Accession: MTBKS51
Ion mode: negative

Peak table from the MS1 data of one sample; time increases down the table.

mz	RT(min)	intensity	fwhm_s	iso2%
162.982	5.56	7.4e0	4	-
746.244	5.56	5.1e0	4	-
218.864	5.57	1.0e1	3	-
133.010	5.57	1.0e1	3	-
100.925	5.57	8.1e0	3	-
180.858	5.58	8.1e0	4	-
621.346	5.60	1.1e1	5	-
229.015	5.60	6.1e0	5	-
775.245	5.62	2.4e1	3	-
206.970	5.63	1.1e1	6	-
132.865	5.64	7.1e0	7	-
162.974	5.65	1.0e1	4	-
208.105	5.65	5.1e0	5	-
225.111	5.66	5.8e1	5	-
769.342	5.66	7.6e0	3	-
561.309	5.66	7.1e0	4	-
387.164	5.67	2.9e1	6	-
181.121	5.67	2.0e1	5	-
141.870	5.67	7.1e0	4	-
486.079	5.68	1.9e1	6	-
767.327	5.68	8.1e0	5	-
172.832	5.69	2.0e1	4	-
577.315	5.69	1.2e1	3	-
179.103	5.69	1.0e1	4	-
640.044	5.70	1.4e1	4	-
173.864	5.70	1.1e1	3	-
543.165	5.71	4.6e1	7	-
112.984	5.71	2.3e1	6	-
102.944	5.71	1.5e1	4	-
134.985	5.71	9.1e0	4	-
183.015	5.72	1.8e1	8	-
145.930	5.72	1.1e1	4	-
546.085	5.72	1.7e1	5	-
117.922	5.72	1.5e1	5	-
678.137	5.72	1.4e1	4	-
736.082	5.73	6.0e1	3	-
645.229	5.73	1.0e1	4	-
405.210	5.73	5.1e0	6	-
367.096	5.74	3.4e1	3	-
102.950	5.74	2.0e1	5	-
118.994	5.74	6.1e0	4	-
123.905	5.74	5.1e0	3	-
115.919	5.75	1.5e1	20	-
100.927	5.75	8.1e0	4	-
692.089	5.76	1.5e1	4	-
592.993	5.76	6.1e0	5	-
117.927	5.77	1.2e1	7	-
839.301	5.78	2.4e1	3	-
861.224	5.78	1.2e1	5	-
745.292	5.78	3.2e1	5	-
777.299	5.78	1.6e1	4	-
825.299	5.78	5.1e0	6	-
584.128	5.78	4.1e0	4	-
764.306	5.79	1.4e1	4	-
183.010	5.79	1.2e1	5	-
632.242	5.79	4.1e0	5	-
102.948	5.80	1.9e1	5	-
658.096	5.80	5.1e0	3	-
845.221	5.80	5.1e0	5	-
170.833	5.81	2.1e1	17	-
823.294	5.82	1.7e1	7	-
793.276	5.83	1.0e1	5	-
133.015	5.83	8.1e0	10	-
174.872	5.83	5.5e0	4	-
574.247	5.83	4.1e0	6	-
464.098	5.84	3.0e1	7	-
179.104	5.84	1.6e1	6	-
223.045	5.85	1.2e1	3	-
152.902	5.85	6.1e0	4	-
600.096	5.85	4.1e0	6	-
173.869	5.86	8.8e0	6	-
168.839	5.87	1.3e1	5	-
708.086	5.87	6.1e0	4	-
137.004	5.89	3.6e1	4	-
819.265	5.89	8.3e0	4	-
178.978	5.89	7.1e0	7	-
646.247	5.89	4.1e0	4	-
125.873	5.89	1.8e1	8	-
162.832	5.89	9.1e0	6	-
145.929	5.90	1.2e1	6	-
491.117	5.91	1.0e1	4	-
114.937	5.91	6.7e0	5	-
523.339	5.92	2.1e1	7	-
621.330	5.92	1.3e1	6	-
519.306	5.93	5.8e1	6	-
521.326	5.93	3.5e1	13	-
852.324	5.93	1.2e1	4	-
135.898	5.93	9.1e0	3	-
174.825	5.94	1.1e1	3	-
836.330	5.96	1.5e1	5	-
645.248	5.96	1.5e1	7	-
1112.390	5.96	1.1e1	3	-
137.007	5.97	5.0e1	29	-
170.833	5.97	2.6e1	10	-
476.313	5.97	1.6e1	4	-
1010.142	5.98	2.9e1	3	-
531.019	5.98	1.4e1	4	-
476.620	5.99	4.2e1	5	-
993.160	5.99	3.2e1	3	-
1011.128	5.99	3.0e1	4	-
152.891	5.99	3.0e1	4	-
534.024	5.99	2.9e1	6	-
172.831	5.99	1.8e1	10	-
926.173	5.99	1.8e1	4	-
477.472	5.99	1.7e1	3	-
174.828	5.99	1.6e1	3	-
626.988	5.99	1.6e1	5	-
618.257	5.99	1.5e1	4	-
259.009	5.99	1.3e1	3	-
186.854	5.99	1.3e1	6	-
1004.103	5.99	1.2e1	4	-
611.967	6.00	4.3e1	6	-
428.103	6.00	4.2e1	6	-
573.021	6.00	4.0e1	4	-
571.025	6.00	3.9e1	3	-
613.973	6.00	3.7e1	4	-
1110.349	6.00	3.2e1	6	-
609.968	6.00	2.9e1	4	-
956.207	6.00	2.6e1	7	-
560.060	6.00	2.2e1	5	-
530.011	6.00	1.7e1	5	-
1015.185	6.00	1.5e1	4	-
578.016	6.00	5.1e1	6	-
1022.128	6.00	3.7e1	4	-
999.289	6.00	2.0e1	4	-
533.031	6.00	1.3e1	3	-
984.240	6.00	1.2e1	6	-
1500.236	6.00	1.0e1	2	-
546.067	6.01	5.8e1	6	-
564.991	6.01	3.4e1	4	-
691.939	6.01	2.6e1	5	-
115.919	6.01	2.3e1	11	-
444.095	6.01	1.5e1	6	-
521.006	6.01	9.1e0	5	-
573.263	6.02	4.5e1	5	-
702.957	6.02	1.0e1	3	-
1059.126	6.02	9.1e0	7	-
487.122	6.03	2.8e1	7	-
476.434	6.03	1.5e1	5	-
1502.230	6.03	5.1e0	4	-
371.107	6.04	3.8e1	7	-
226.878	6.04	2.4e1	3	-
587.025	6.04	2.1e1	7	-
722.959	6.04	1.4e1	3	-
724.938	6.04	1.0e1	3	-
1062.090	6.04	8.1e0	2	-
591.013	6.05	4.3e1	3	-
592.172	6.05	3.2e1	10	-
430.117	6.05	4.2e1	3	-
519.321	6.05	2.2e1	5	-
617.992	6.05	9.7e0	4	-
341.100	6.06	3.3e1	7	-
495.103	6.07	4.1e1	5	-
761.315	6.08	5.1e0	3	-
448.056	6.10	1.8e1	4	-
168.841	6.10	1.3e1	3	-
589.262	6.10	7.1e0	4	-
519.304	6.11	3.8e1	4	-
183.012	6.11	1.4e1	5	-
225.110	6.12	3.2e1	7	-
677.122	6.12	1.9e1	3	-
117.924	6.13	1.7e1	4	-
174.834	6.13	1.3e1	5	-
503.303	6.14	1.0e1	4	-
133.015	6.14	8.1e0	5	-
519.315	6.15	4.4e1	6	-
168.835	6.15	1.6e1	6	-
647.212	6.15	4.1e0	5	-
429.171	6.16	2.1e1	3	-
561.316	6.16	1.6e1	5	-
640.107	6.16	1.0e1	4	-
491.138	6.16	1.0e1	6	-
180.856	6.16	7.1e0	4	-
789.249	6.16	2.8e1	3	-
145.924	6.16	1.0e1	5	-
262.857	6.16	8.1e0	5	-
162.841	6.18	1.1e1	4	-
619.306	6.18	1.0e1	4	-
579.313	6.19	9.1e0	5	-
174.876	6.19	8.1e0	5	-
596.090	6.19	7.1e0	4	-
551.173	6.20	4.4e1	5	-
125.869	6.22	1.8e1	8	-
146.937	6.22	1.1e1	4	-
101.939	6.22	1.0e1	6	-
521.326	6.23	2.4e1	4	-
103.918	6.23	1.4e1	8	-
533.285	6.23	6.1e0	4	-
561.309	6.24	2.0e1	10	-
134.886	6.24	9.1e0	4	-
114.935	6.24	8.1e0	8	-
379.179	6.26	5.1e0	3	-
170.827	6.27	1.7e1	3	-
162.936	6.27	5.1e0	5	-
821.308	6.27	1.9e1	4	-
102.948	6.27	1.8e1	7	-
133.013	6.27	1.0e1	5	-
117.926	6.28	1.1e1	6	-
183.011	6.30	1.9e1	4	-
195.803	6.30	5.1e0	3	-
137.007	6.31	4.5e1	8	-
262.862	6.31	6.1e0	4	-
115.918	6.32	2.2e1	8	-
615.278	6.32	1.8e1	3	-
127.870	6.32	1.7e1	8	-
572.241	6.33	7.7e0	5	-
521.332	6.33	1.9e1	6	-
183.016	6.33	1.4e1	4	-
112.983	6.33	6.1e0	3	-
136.868	6.33	5.3e0	3	-
217.857	6.33	4.6e0	4	-
170.832	6.35	2.2e1	5	-
134.866	6.35	9.3e0	5	-
577.316	6.35	5.1e0	7	-
492.102	6.36	3.1e1	6	-
641.101	6.36	3.0e1	8	-
146.935	6.36	1.6e1	4	-
640.107	6.37	3.5e1	7	-
675.258	6.37	2.1e1	8	-
223.096	6.37	1.3e1	5	-
103.914	6.37	9.6e0	6	-
137.005	6.38	4.3e1	7	-
179.108	6.38	2.4e1	6	-
178.858	6.38	1.1e1	5	-
145.929	6.38	1.2e1	5	-
205.836	6.39	5.1e0	5	-
172.829	6.40	2.7e1	9	-
136.884	6.40	4.5e0	5	-
603.321	6.41	9.1e0	3	-
102.947	6.42	2.6e1	17	-
115.921	6.43	1.9e1	8	-
134.989	6.43	9.1e0	4	-
195.815	6.44	7.1e0	3	-
170.834	6.44	2.2e1	5	-
492.089	6.45	2.7e1	4	-
677.135	6.45	1.2e1	4	-
125.874	6.46	2.6e1	14	-
143.866	6.46	6.1e0	5	-
476.122	6.47	1.3e1	6	-
135.901	6.47	9.1e0	4	-
543.298	6.47	5.1e0	5	-
197.804	6.48	1.3e1	3	-
168.836	6.49	1.6e1	6	-
141.869	6.50	6.1e0	5	-
127.868	6.51	2.1e1	11	-
174.828	6.51	1.0e1	3	-
492.093	6.52	2.0e1	6	-
173.869	6.52	8.1e0	4	-
122.891	6.53	5.1e0	6	-
137.007	6.55	4.9e1	19	-
605.343	6.55	1.5e1	3	-
173.875	6.55	1.5e1	3	-
197.809	6.55	1.2e1	4	-
561.320	6.56	1.2e1	5	-
174.824	6.56	9.1e0	6	-
126.882	6.56	5.1e0	4	-
753.393	6.57	9.1e0	2	-
162.979	6.58	1.4e1	5	-
145.929	6.58	1.3e1	7	-
132.876	6.59	4.4e0	6	-
118.992	6.60	1.1e1	7	-
115.917	6.60	2.2e1	11	-
134.892	6.60	8.0e0	5	-
173.869	6.61	1.4e1	4	-
709.379	6.61	8.1e0	5	-
123.904	6.61	6.1e0	4	-
125.905	6.61	5.0e0	6	-
117.930	6.62	9.1e0	10	-
162.986	6.62	8.1e0	4	-
174.830	6.62	6.3e0	3	-
141.874	6.62	5.1e0	5	-
172.829	6.64	2.3e1	3	-
197.803	6.64	1.2e1	7	-
146.937	6.64	1.2e1	15	-
134.985	6.64	8.5e0	5	-
102.946	6.65	2.2e1	11	-
100.929	6.65	1.1e1	3	-
207.841	6.65	6.1e0	6	-
103.917	6.66	1.4e1	4	-
157.857	6.66	6.1e0	4	-
190.884	6.66	5.1e0	5	-
183.009	6.66	1.5e1	5	-
178.976	6.66	6.1e0	6	-
492.108	6.67	1.6e1	7	-
604.336	6.67	9.2e0	3	-
506.106	6.68	5.5e1	5	-
490.122	6.68	3.8e1	4	-
172.831	6.68	2.2e1	7	-
225.108	6.68	1.0e1	3	-
571.266	6.68	4.1e0	4	-
603.319	6.69	2.8e1	8	-
168.839	6.69	1.3e1	6	-
199.805	6.70	6.1e0	4	-
136.865	6.70	5.1e0	4	-
143.856	6.70	5.1e0	5	-
262.859	6.71	7.1e0	5	-
162.982	6.72	1.0e1	5	-
599.236	6.72	5.3e0	5	-
506.115	6.74	5.1e1	5	-
168.835	6.74	1.6e1	3	-
180.855	6.74	8.4e0	4	-
118.990	6.74	8.1e0	6	-
117.925	6.75	1.3e1	4	-
127.870	6.76	2.1e1	15	-
170.833	6.77	2.4e1	3	-
161.866	6.77	1.4e1	3	-
159.875	6.77	9.6e0	3	-
207.824	6.77	6.1e0	5	-
162.977	6.78	1.2e1	6	-
603.333	6.79	2.0e1	6	-
623.180	6.79	1.1e1	3	-
123.903	6.79	7.6e0	6	-
527.238	6.79	5.1e0	5	-
137.008	6.80	4.4e1	23	-
178.976	6.80	1.1e1	9	-
543.299	6.80	1.1e1	3	-
446.140	6.81	1.5e1	5	-
103.921	6.81	1.4e1	16	-
162.841	6.82	1.7e1	3	-
199.801	6.82	9.1e0	3	-
134.892	6.82	6.6e0	5	-
160.842	6.82	1.9e1	13	-
197.803	6.86	1.5e1	4	-
134.987	6.87	1.1e1	5	-
162.982	6.87	9.5e0	7	-
170.834	6.88	3.1e1	10	-
180.854	6.88	9.1e0	3	-
172.831	6.89	2.2e1	13	-
206.970	6.89	1.5e1	5	-
125.870	6.90	2.3e1	8	-
162.838	6.90	1.9e1	4	-
102.948	6.90	1.9e1	9	-
146.934	6.90	1.4e1	4	-
123.897	6.90	7.1e0	12	-
205.829	6.90	5.1e0	4	-
168.838	6.91	1.6e1	9	-
129.875	6.91	9.1e0	4	-
153.873	6.91	6.6e0	4	-
151.882	6.92	6.1e0	5	-
151.878	6.93	7.1e0	4	-
117.931	6.94	1.6e1	6	-
587.353	6.94	6.1e0	4	-
115.921	6.98	1.4e1	4	-
677.118	6.98	7.1e0	3	-
559.300	6.98	5.1e0	5	-
100.938	7.00	9.3e0	4	-
170.832	7.03	3.1e1	5	-
164.839	7.03	9.9e0	3	-
122.894	7.03	7.1e0	4	-
143.102	7.03	5.2e0	4	-
168.836	7.04	2.1e1	6	-
128.928	7.04	4.1e0	4	-
183.007	7.05	1.1e1	5	-
162.979	7.05	1.0e1	5	-
190.921	7.05	6.1e0	4	-
197.804	7.06	1.9e1	7	-
114.934	7.08	7.3e0	4	-
206.830	7.08	5.1e0	5	-
129.867	7.09	6.1e0	3	-
125.872	7.09	3.1e1	9	-
162.986	7.11	8.6e0	4	-
160.842	7.12	2.0e1	4	-
128.878	7.13	6.1e0	5	-
138.871	7.13	5.1e0	6	-
170.829	7.15	2.8e1	7	-
103.916	7.15	1.3e1	6	-
161.862	7.15	1.1e1	3	-
118.991	7.15	8.1e0	5	-
122.896	7.15	6.1e0	4	-
183.013	7.16	1.3e1	4	-
114.933	7.18	7.4e0	4	-
100.930	7.20	8.8e0	6	-
151.878	7.20	7.1e0	5	-
197.809	7.20	2.9e1	7	-
123.899	7.20	1.1e1	6	-
170.832	7.21	3.2e1	6	-
197.805	7.21	2.4e1	7	-
115.918	7.22	2.0e1	7	-
104.915	7.22	5.1e0	4	-
172.830	7.23	2.8e1	10	-
146.937	7.23	1.1e1	5	-
125.874	7.24	3.2e1	10	-
127.869	7.24	2.8e1	22	-
162.834	7.24	1.9e1	4	-
103.923	7.24	1.4e1	6	-
103.918	7.25	1.6e1	7	-
118.930	7.26	7.1e0	6	-
129.863	7.26	6.1e0	4	-
199.801	7.27	1.3e1	5	-
100.934	7.27	1.0e1	5	-
178.863	7.27	9.1e0	7	-
176.837	7.27	9.1e0	5	-
160.840	7.28	2.8e1	13	-
135.904	7.28	7.9e0	8	-
112.985	7.28	5.1e0	4	-
161.863	7.31	1.4e1	2	-
136.877	7.31	8.6e0	4	-
122.895	7.31	7.1e0	5	-
190.919	7.33	6.1e0	5	-
291.185	7.33	5.1e0	5	-
